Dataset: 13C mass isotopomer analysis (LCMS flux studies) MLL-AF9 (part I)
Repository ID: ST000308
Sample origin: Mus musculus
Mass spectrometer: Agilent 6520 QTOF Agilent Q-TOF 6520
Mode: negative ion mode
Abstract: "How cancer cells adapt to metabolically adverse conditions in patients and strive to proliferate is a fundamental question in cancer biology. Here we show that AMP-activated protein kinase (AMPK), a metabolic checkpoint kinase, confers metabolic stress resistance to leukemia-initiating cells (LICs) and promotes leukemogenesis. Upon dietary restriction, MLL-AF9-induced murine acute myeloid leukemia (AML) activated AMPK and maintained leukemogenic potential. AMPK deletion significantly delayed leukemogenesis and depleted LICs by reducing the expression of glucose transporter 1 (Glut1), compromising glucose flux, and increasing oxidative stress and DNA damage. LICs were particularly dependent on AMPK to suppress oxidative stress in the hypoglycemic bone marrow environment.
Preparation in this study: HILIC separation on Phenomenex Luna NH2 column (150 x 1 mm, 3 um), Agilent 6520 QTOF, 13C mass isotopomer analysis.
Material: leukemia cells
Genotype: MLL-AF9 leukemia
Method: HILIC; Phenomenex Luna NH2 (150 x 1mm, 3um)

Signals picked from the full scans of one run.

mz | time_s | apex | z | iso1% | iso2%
793.301 | 1708 | 1.5e3 | - | - | -
249.976 | 1708 | 1.2e3 | - | - | -
851.170 | 1709 | 3.6e3 | 1 | 39 | -
795.186 | 1709 | 1.5e3 | - | - | -
525.137 | 1709 | 1.4e3 | - | - | -
806.565 | 1709 | 1.2e3 | - | - | -
774.532 | 1710 | 5.7e3 | 1 | 61 | -
581.074 | 1710 | 4.6e3 | - | - | -
261.055 | 1710 | 1.8e3 | - | - | -
764.531 | 1711 | 4.4e3 | - | - | -
909.139 | 1711 | 4.0e3 | - | - | -
864.219 | 1711 | 1.7e3 | 1 | 63 | -
330.079 | 1711 | 1.5e3 | - | - | -
908.140 | 1712 | 3.3e3 | - | - | -
915.581 | 1712 | 2.2e3 | - | - | -
801.134 | 1712 | 1.6e3 | - | - | -
347.091 | 1712 | 1.4e3 | - | - | -
447.226 | 1712 | 1.4e3 | - | - | -
516.153 | 1713 | 1.9e3 | - | - | -
388.131 | 1713 | 1.8e3 | - | - | -
650.472 | 1713 | 1.2e3 | - | - | -
591.401 | 1714 | 4.0e3 | - | - | -
861.222 | 1714 | 3.7e3 | 1 | 62 | -
653.121 | 1714 | 2.0e3 | - | - | -
911.143 | 1714 | 1.8e3 | - | - | -
265.146 | 1714 | 1.4e3 | - | - | -
393.280 | 1715 | 3.9e3 | - | - | -
325.183 | 1715 | 3.7e3 | 1 | 24 | -
765.534 | 1715 | 2.4e3 | - | - | -
259.920 | 1715 | 2.2e3 | - | - | -
862.605 | 1715 | 2.0e3 | - | - | -
407.154 | 1715 | 1.5e3 | - | - | -
907.139 | 1716 | 4.8e3 | - | - | -
593.128 | 1716 | 1.7e3 | 1 | 61 | -
543.102 | 1716 | 1.4e3 | - | - | -
248.044 | 1716 | 1.3e3 | - | - | -
850.172 | 1717 | 5.7e3 | - | - | -
648.467 | 1717 | 4.3e3 | 1 | 67 | -
326.034 | 1717 | 3.2e3 | - | - | -
567.212 | 1717 | 1.9e3 | - | - | -
